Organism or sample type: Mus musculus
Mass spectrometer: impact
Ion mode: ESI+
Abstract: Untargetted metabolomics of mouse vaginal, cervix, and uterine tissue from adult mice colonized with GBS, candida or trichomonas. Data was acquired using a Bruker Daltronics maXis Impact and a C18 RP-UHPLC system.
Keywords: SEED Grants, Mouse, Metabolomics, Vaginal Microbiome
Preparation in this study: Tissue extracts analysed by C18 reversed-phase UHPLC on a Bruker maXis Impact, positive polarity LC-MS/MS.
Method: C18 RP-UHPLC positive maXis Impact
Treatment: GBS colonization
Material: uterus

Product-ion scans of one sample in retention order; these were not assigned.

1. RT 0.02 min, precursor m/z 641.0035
minor, below 10%: 455.9870 518.0009 540.0001 601.9029 622.0334 637.9758
intermediate, 10-30%: 582.0136 603.0249
dominant, above 30% of base peak: 602.0212

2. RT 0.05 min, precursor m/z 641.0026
minor, below 10%: 518.0003 542.0017 582.0206 622.0343
intermediate, 10-30%: 603.0309 641.0070
dominant, above 30% of base peak: 602.0228

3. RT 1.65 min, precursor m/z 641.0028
minor, below 10%: 318.0034 518.0178 603.0257 617.9749 622.0257 637.9760 641.0032
intermediate, 10-30%: 540.0045 582.0209
dominant, above 30% of base peak: 602.0233

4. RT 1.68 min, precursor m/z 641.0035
minor, below 10%: 329.0030 520.0024 540.0098 542.0004 582.0098 583.0208 622.0210 637.9741
intermediate, 10-30%: 518.0049 603.0215
dominant, above 30% of base peak: 602.0220

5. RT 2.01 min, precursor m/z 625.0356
minor, below 10%: 331.9534 393.9700 413.9756 415.9720 455.9873 475.9921 477.9886 541.0085 558.0168
intermediate, 10-30%: 540.0059 623.0316
dominant, above 30% of base peak: 622.0291

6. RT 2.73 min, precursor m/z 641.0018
minor, below 10%: 538.0038 540.0044 562.0162 601.9534 641.0084
intermediate, 10-30%: 582.0178 603.0261
dominant, above 30% of base peak: 602.0212

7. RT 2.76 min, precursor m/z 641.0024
minor, below 10%: 499.9834 540.0046 562.0127 582.0065 604.0408 622.0377 637.9783
intermediate, 10-30%: 518.0102 603.0232
dominant, above 30% of base peak: 602.0245

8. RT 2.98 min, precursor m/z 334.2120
minor, below 10%: 102.0919 123.1166 125.0815 145.0499 202.1052 209.1290 249.1576
intermediate, 10-30%: 98.0595 165.1071
dominant, above 30% of base peak: 124.0751 164.1057

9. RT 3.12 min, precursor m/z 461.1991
intermediate, 10-30%: 459.1849
dominant, above 30% of base peak: 461.1994

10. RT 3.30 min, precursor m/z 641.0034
minor, below 10%: 455.9850 518.0031 519.9993 562.0085 597.9567 601.9019 622.0291 637.9716 638.2803
intermediate, 10-30%: 540.0099 582.0156 603.0253 641.0034
dominant, above 30% of base peak: 602.0238

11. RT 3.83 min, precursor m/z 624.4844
minor, below 10%: 331.9524 393.9704 413.9748 415.9713 455.9870 475.9939 477.9884 541.0081 558.0165
intermediate, 10-30%: 540.0059
dominant, above 30% of base peak: 622.0287

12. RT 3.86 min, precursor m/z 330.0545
minor, below 10%: 93.0564 110.0592 140.0143 173.0564 202.0324 218.0208 230.0438 306.0707 312.0800 324.0707
intermediate, 10-30%: 92.0499 127.0508 154.0615 170.0524 214.0816 245.1033 248.0539 250.0055
dominant, above 30% of base peak: 108.0441 156.0111 156.0767 311.0800

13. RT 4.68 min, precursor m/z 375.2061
minor, below 10%: 121.0502 134.0585 373.1860
intermediate, 10-30%: 135.0639
dominant, above 30% of base peak: 375.2036

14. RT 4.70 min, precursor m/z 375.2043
minor, below 10%: 121.0478 135.0648
intermediate, 10-30%: 373.1866
dominant, above 30% of base peak: 375.2032

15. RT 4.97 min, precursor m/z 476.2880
minor, below 10%: 474.2749
intermediate, 10-30%: 250.1787
dominant, above 30% of base peak: 476.2894

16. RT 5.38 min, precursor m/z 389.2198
minor, below 10%: 297.4883
dominant, above 30% of base peak: 389.2198

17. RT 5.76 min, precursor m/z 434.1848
minor, below 10%: 83.0505 111.0444 120.0886 129.0544 131.0183 133.0641 136.0830 140.0229 147.0650 153.0294 161.0117 166.0368 175.0449 178.0576 185.0114 203.0220 221.0314 233.0764
intermediate, 10-30%: 107.0846 303.1197
dominant, above 30% of base peak: 119.0852 135.0801

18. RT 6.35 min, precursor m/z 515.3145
minor, below 10%: 97.1026 104.1059 147.9831 164.9914 181.0250 239.2359 240.0966 257.2503 275.2519 335.2539 359.1800 433.2337 460.2510
intermediate, 10-30%: 86.0976 184.0735 314.2770
dominant, above 30% of base peak: 146.9818 313.2729 459.2489

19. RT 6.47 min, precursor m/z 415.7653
minor, below 10%: 296.0575 354.2007
intermediate, 10-30%: 112.9892 131.0005 158.0403 167.0436 198.9707 210.9663 216.9773 228.9759 240.0987 244.0247 277.1519 314.0700 317.1813 331.2148 336.1882 413.2278
dominant, above 30% of base peak: 104.1083 184.0723 335.1876 353.1987

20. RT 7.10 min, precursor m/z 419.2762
minor, below 10%: 184.0722 298.2825
intermediate, 10-30%: 297.2793
dominant, above 30% of base peak: 419.2775

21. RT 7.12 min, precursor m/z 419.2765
minor, below 10%: 297.2791 298.2813
intermediate, 10-30%: 184.0744
dominant, above 30% of base peak: 419.2776

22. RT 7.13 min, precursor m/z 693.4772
minor, below 10%: 185.0766 311.2967 341.3070 511.3642 513.3528 524.3754
dominant, above 30% of base peak: 184.0730 693.4774

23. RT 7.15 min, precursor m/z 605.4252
minor, below 10%: 124.9984 155.0105 185.0755 267.2710 341.3017 342.3079 343.3099 463.3013 464.3004 467.3392 477.2346 487.2780 561.2787
intermediate, 10-30%: 184.0725
dominant, above 30% of base peak: 605.4241

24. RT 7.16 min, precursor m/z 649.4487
minor, below 10%: 86.1001 95.0866 104.1099 124.9996 185.0762 286.9924 341.3074 463.3020 511.3604 512.3584 587.2977 647.3986
dominant, above 30% of base peak: 184.0731 649.4496

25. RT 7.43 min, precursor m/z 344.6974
minor, below 10%: 86.0968 124.9992 199.0652 219.0857
intermediate, 10-30%: 163.0157 184.0724 211.0642 217.0753 248.0909 342.3694
dominant, above 30% of base peak: 229.0741 247.0844

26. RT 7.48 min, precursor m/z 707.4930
minor, below 10%: 124.9993 185.0760 311.2915 341.3021 628.2493 704.4523
intermediate, 10-30%: 184.0719
dominant, above 30% of base peak: 707.4924

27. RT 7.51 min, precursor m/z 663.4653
minor, below 10%: 185.0769 341.3028 477.3651 622.0358
intermediate, 10-30%: 184.0721
dominant, above 30% of base peak: 663.4669

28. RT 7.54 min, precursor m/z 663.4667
minor, below 10%: 477.3697 601.3210
intermediate, 10-30%: 622.0278
dominant, above 30% of base peak: 184.0731 663.4667

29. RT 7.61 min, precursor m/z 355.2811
minor, below 10%: 303.1853 335.1893
intermediate, 10-30%: 184.0733
dominant, above 30% of base peak: 355.2802

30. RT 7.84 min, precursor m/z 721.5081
minor, below 10%: 86.0986 125.0004 185.0753 264.2677 341.2984 519.2688 535.3909 542.4951 719.5744
dominant, above 30% of base peak: 184.0721 721.5094

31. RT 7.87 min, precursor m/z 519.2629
minor, below 10%: 184.0729 251.0472 307.1074 364.1803 419.2231 475.2854
intermediate, 10-30%: 363.1695
dominant, above 30% of base peak: 519.2624

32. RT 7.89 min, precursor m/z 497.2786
minor, below 10%: 89.0613 158.9637 322.3475 385.1463 442.2226
intermediate, 10-30%: 184.0722 441.2160
dominant, above 30% of base peak: 497.2787

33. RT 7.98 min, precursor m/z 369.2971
minor, below 10%: 184.0781
intermediate, 10-30%: 311.2943
dominant, above 30% of base peak: 369.2980

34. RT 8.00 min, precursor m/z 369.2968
minor, below 10%: 184.0731 312.2932
intermediate, 10-30%: 311.2972
dominant, above 30% of base peak: 369.2962

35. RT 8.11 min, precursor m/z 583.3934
minor, below 10%: 184.0713 519.2571 558.0074
dominant, above 30% of base peak: 583.3942

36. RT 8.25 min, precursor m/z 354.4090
minor, below 10%: 82.0672 86.0964 265.2681
intermediate, 10-30%: 124.9992
dominant, above 30% of base peak: 184.0721 264.2685 354.4070

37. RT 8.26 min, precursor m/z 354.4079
minor, below 10%: 86.0968 124.9998 242.2822 264.2189 265.2696
dominant, above 30% of base peak: 184.0722 264.2671 354.4097

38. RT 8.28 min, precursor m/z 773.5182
minor, below 10%: 86.0966 146.9809 175.1351 185.0754 199.1105 206.0540 226.9492 341.2925 364.2554 385.2784 516.3983 573.4838 595.4724 615.4993 719.4567 738.5125 756.5133 757.5208 770.4956 771.5042
intermediate, 10-30%: 773.5168
dominant, above 30% of base peak: 184.0722

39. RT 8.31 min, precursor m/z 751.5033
minor, below 10%: 86.0962 124.9989 146.9800 185.0751 361.2720 385.2752 547.4689 568.4046 569.4556 570.4566 609.5287 691.3190 692.4014 693.4390 694.4548 748.4891 749.4549 749.5161
intermediate, 10-30%: 567.3972 691.3973 751.5017
dominant, above 30% of base peak: 184.0728

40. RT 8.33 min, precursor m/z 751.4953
minor, below 10%: 86.0975 125.0003 146.9811 185.0748 361.2771 385.2759 386.2782 547.4709 567.4021 568.4053 569.4234 569.4515 570.4611 609.5206 691.3939 692.4050 693.4042 693.4399 694.4550 749.5476
intermediate, 10-30%: 751.5034
dominant, above 30% of base peak: 184.0722

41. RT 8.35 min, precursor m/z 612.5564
minor, below 10%: 184.0707 227.1989 255.1541 257.2361 284.2204 285.2710 311.2919 610.4065
intermediate, 10-30%: 256.2343 284.2651
dominant, above 30% of base peak: 255.2299 283.2619 612.5562

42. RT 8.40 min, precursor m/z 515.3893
minor, below 10%: 184.0683 307.1024 362.2573 363.1671 380.2614
dominant, above 30% of base peak: 515.3891

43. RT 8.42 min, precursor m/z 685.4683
minor, below 10%: 283.2584 312.2973 398.3543 682.6385 683.6068
intermediate, 10-30%: 184.0727 311.2909
dominant, above 30% of base peak: 685.4628

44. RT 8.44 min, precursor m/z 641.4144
minor, below 10%: 146.9821 184.0738 255.2304 281.2486 282.2813 283.2577 309.2781 311.2852 638.5806
intermediate, 10-30%: 639.3906
dominant, above 30% of base peak: 641.4099

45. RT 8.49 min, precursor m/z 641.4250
minor, below 10%: 184.0712 255.2318 282.2762 283.2592 309.2742 638.5671 639.3920 639.5663
dominant, above 30% of base peak: 641.4321

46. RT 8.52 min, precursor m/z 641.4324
minor, below 10%: 157.1053 184.0715 282.2807 309.2769 505.3267 621.0745 621.4220 638.5782 639.3945 639.5756
dominant, above 30% of base peak: 641.4343

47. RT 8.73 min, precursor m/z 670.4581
minor, below 10%: 184.0706 311.2469 311.2938 331.2013 505.3384 622.0280 667.4176
dominant, above 30% of base peak: 670.4540

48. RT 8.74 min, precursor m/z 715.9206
minor, below 10%: 187.0734 205.0891 226.9509 239.2331 265.2649 280.1897 282.2799 306.2749 311.2894 502.4927 503.5008 521.5112
intermediate, 10-30%: 126.0539 138.0546 144.0637 520.5084 576.5089
dominant, above 30% of base peak: 184.0704 186.0748 204.0841 264.2674 575.5005

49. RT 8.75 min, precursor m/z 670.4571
minor, below 10%: 90.9794 184.0725 226.9489 233.1727 311.2881 505.3308 622.0195
dominant, above 30% of base peak: 670.4546

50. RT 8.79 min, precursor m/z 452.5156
minor, below 10%: 184.0701 184.8888
dominant, above 30% of base peak: 452.5157

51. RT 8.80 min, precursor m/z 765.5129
minor, below 10%: 120.9639 146.9806 158.9611 185.0757 226.9464 339.2916 601.5177 621.4919 622.4904 626.5172 711.4519 721.4771 722.4903 763.4959
intermediate, 10-30%: 164.0058 623.4977 625.5204
dominant, above 30% of base peak: 184.0715 765.5144

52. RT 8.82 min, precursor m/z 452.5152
minor, below 10%: 184.0728 198.9681
dominant, above 30% of base peak: 452.5154

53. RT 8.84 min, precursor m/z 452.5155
minor, below 10%: 184.0738 198.9609
dominant, above 30% of base peak: 452.5167

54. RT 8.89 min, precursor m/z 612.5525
minor, below 10%: 227.1981 228.2019 255.1682 257.2355 285.2669 311.2921
intermediate, 10-30%: 256.2328 284.2631
dominant, above 30% of base peak: 255.2293 283.2607 612.5524

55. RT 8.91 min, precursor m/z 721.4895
minor, below 10%: 86.0985 91.0544 131.0842 146.9794 185.0740 269.2206 284.2933 287.2366 330.2784 667.4860 719.5276
intermediate, 10-30%: 203.1780 266.2836 279.2636 362.2749 364.2592 542.4880 583.5001 666.4807
dominant, above 30% of base peak: 184.0721 361.2711 721.4866

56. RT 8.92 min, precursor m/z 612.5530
minor, below 10%: 227.1981 228.2022 257.2343 285.2694 311.2903 312.2943
intermediate, 10-30%: 256.2323 284.2641
dominant, above 30% of base peak: 255.2294 283.2602 612.5518

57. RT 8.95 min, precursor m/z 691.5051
minor, below 10%: 184.0718 226.9505 283.2615 308.2941 353.2262 383.3643 389.2375 409.2495 447.2896 621.4286 688.4738 689.3935 689.4913
intermediate, 10-30%: 311.2910
dominant, above 30% of base peak: 691.5077

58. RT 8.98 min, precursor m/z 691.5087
minor, below 10%: 117.0901 157.1017 175.1314 216.9162 226.9514 308.2938 309.2941 353.2234 389.2531 409.2569 437.2085 447.2928 505.3364 563.3688 621.4108 679.4510 688.4760 688.7794
intermediate, 10-30%: 184.0715 311.2907 689.4881
dominant, above 30% of base peak: 691.5067

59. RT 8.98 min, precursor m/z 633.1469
minor, below 10%: 223.0616 225.0501 255.2279 285.0020 287.0055 358.0604 360.0263 361.0197 373.0954 631.4335
intermediate, 10-30%: 184.0730 299.0611 301.0561 355.0663 356.0668 357.0651 630.0758 631.0851
dominant, above 30% of base peak: 226.9476 630.4108 630.7495 633.1473

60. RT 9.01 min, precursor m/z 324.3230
minor, below 10%: 72.0468 307.3140
intermediate, 10-30%: 306.3125
dominant, above 30% of base peak: 324.3232

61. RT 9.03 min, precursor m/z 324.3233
minor, below 10%: 72.0447 307.3192
intermediate, 10-30%: 306.3126
dominant, above 30% of base peak: 324.3225

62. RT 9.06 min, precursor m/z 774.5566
minor, below 10%: 86.0974 120.9668 164.0049 185.0742 226.9506 729.4791 730.4875 757.5508 758.5450 771.4970 773.0183 774.5497
intermediate, 10-30%: 756.5482 772.5226
dominant, above 30% of base peak: 184.0708

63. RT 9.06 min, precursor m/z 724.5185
minor, below 10%: 81.0710 363.2717
intermediate, 10-30%: 97.0998 121.0984 146.9797 164.0029 203.1749 266.2830 279.2632 364.2563 438.2962 543.4882 583.5035 667.4776 722.8126
dominant, above 30% of base peak: 184.0701 361.2700 362.2717 542.4819 544.5023 666.4713 668.4943
